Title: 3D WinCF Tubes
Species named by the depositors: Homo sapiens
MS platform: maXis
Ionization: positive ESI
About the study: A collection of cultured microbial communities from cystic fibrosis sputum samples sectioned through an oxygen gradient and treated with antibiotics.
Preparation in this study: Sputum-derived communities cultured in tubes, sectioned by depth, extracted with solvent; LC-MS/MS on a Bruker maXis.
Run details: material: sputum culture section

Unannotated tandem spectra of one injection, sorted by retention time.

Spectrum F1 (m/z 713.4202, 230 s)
[81.066,15]
[175.043,12]
[216.123,100]
[216.180,16]
[217.123,13]
[232.118,13]
[236.133,13]
[245.158,15]
[268.099,21]
[277.115,14]
[298.201,20]
[304.109,14]
[327.213,13]
[329.049,12]
[409.221,15]
[460.278,15]
[464.171,13]
[469.234,12]
[494.758,13]
[499.301,18]
[537.174,15]
[713.427,45]

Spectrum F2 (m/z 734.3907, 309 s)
[135.082,13]
[136.085,13]
[168.138,11]
[173.045,12]
[174.097,12]
[181.083,13]
[213.119,12]
[230.856,13]
[277.068,13]
[296.968,12]
[341.133,13]
[376.784,11]
[433.248,12]
[443.202,12]
[457.897,14]
[518.198,12]
[552.986,13]
[631.329,11]
[639.643,14]
[677.159,13]
[693.922,12]
[734.394,100]

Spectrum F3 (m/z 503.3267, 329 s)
[96.074,11]
[102.091,8]
[133.841,11]
[135.000,8]
[163.109,8]
[164.942,8]
[184.135,12]
[227.109,9]
[242.839,8]
[243.896,9]
[244.168,89]
[245.173,41]
[259.111,12]
[260.164,100]
[261.169,29]
[286.105,8]
[297.881,10]
[300.911,8]
[323.245,10]
[357.047,9]
[363.290,9]
[375.073,10]

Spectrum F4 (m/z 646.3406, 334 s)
[97.102,14]
[124.937,14]
[141.124,14]
[178.049,11]
[182.982,10]
[186.910,13]
[198.087,16]
[200.143,9]
[240.265,13]
[248.804,13]
[259.122,11]
[260.166,100]
[260.213,13]
[261.165,15]
[297.112,10]
[400.004,11]
[410.170,12]
[417.867,14]
[424.046,11]
[428.948,11]
[458.910,16]
[574.979,13]

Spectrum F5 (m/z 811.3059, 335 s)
[135.004,11]
[152.056,12]
[178.907,10]
[184.077,18]
[260.952,11]
[266.160,11]
[341.887,12]
[360.171,11]
[361.841,10]
[396.914,11]
[409.269,10]
[410.163,11]
[411.928,13]
[424.222,13]
[425.136,100]
[426.139,19]
[427.137,17]
[455.947,10]
[504.909,10]
[549.486,11]
[591.149,15]
[646.539,13]

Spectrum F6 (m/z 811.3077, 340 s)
[137.014,5]
[147.063,5]
[222.988,6]
[245.149,6]
[260.897,5]
[306.892,5]
[320.997,5]
[333.972,5]
[374.688,5]
[379.188,5]
[410.172,8]
[422.868,4]
[423.093,4]
[423.322,5]
[425.136,100]
[426.139,46]
[427.144,14]
[429.137,5]
[533.789,4]
[567.837,5]
[585.951,4]
[733.073,5]

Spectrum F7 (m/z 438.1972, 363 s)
[99.047,5]
[119.085,5]
[121.095,5]
[128.985,6]
[136.083,10]
[139.178,6]
[203.112,5]
[259.095,8]
[267.924,4]
[272.301,5]
[287.121,5]
[303.119,27]
[304.154,5]
[311.257,4]
[319.119,5]
[344.826,5]
[359.263,4]
[364.147,5]
[391.196,6]
[407.714,5]
[436.067,6]
[438.196,100]

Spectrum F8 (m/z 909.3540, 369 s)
[128.985,5]
[135.081,5]
[165.169,5]
[184.070,6]
[184.097,5]
[277.072,5]
[292.053,5]
[392.163,4]
[434.184,4]
[437.193,100]
[438.196,30]
[453.160,5]
[459.174,4]
[491.130,12]
[492.152,7]
[493.335,5]
[495.152,6]
[497.142,8]
[499.164,23]
[510.130,4]
[650.553,4]
[867.373,5]

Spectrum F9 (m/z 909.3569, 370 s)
[267.267,10]
[283.028,12]
[288.922,12]
[435.187,10]
[436.432,11]
[436.760,11]
[437.194,100]
[437.290,10]
[438.191,44]
[439.207,32]
[471.172,9]
[491.137,15]
[492.136,13]
[493.331,9]
[495.152,29]
[496.155,15]
[497.154,15]
[499.121,10]
[499.163,22]
[500.152,10]
[618.371,9]
[805.347,9]

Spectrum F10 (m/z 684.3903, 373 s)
[86.028,4]
[103.049,5]
[120.077,4]
[129.000,4]
[175.886,4]
[185.090,4]
[190.824,5]
[194.971,4]
[270.187,100]
[271.188,24]
[272.199,25]
[273.204,8]
[274.204,6]
[318.104,4]
[349.013,5]
[361.187,4]
[415.230,4]
[437.191,16]
[438.202,5]
[453.171,4]
[578.923,4]
[626.246,4]

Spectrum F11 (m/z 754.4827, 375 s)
[139.072,8]
[149.034,8]
[184.072,16]
[185.069,12]
[192.037,8]
[205.998,8]
[214.748,8]
[237.114,10]
[253.216,10]
[275.182,8]
[365.024,10]
[384.221,9]
[437.194,100]
[437.275,13]
[438.197,53]
[439.189,17]
[439.523,9]
[517.058,8]
[563.521,8]
[672.950,9]
[721.409,9]
[723.931,9]

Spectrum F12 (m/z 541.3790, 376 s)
[71.049,6]
[107.060,7]
[131.111,7]
[140.065,9]
[151.006,7]
[176.894,8]
[177.921,7]
[185.085,7]
[262.917,7]
[270.186,100]
[271.187,22]
[272.029,9]
[272.202,69]
[273.168,8]
[273.202,7]
[310.174,7]
[396.003,7]
[401.807,8]
[403.251,6]
[437.195,16]
[438.677,7]
[504.323,6]
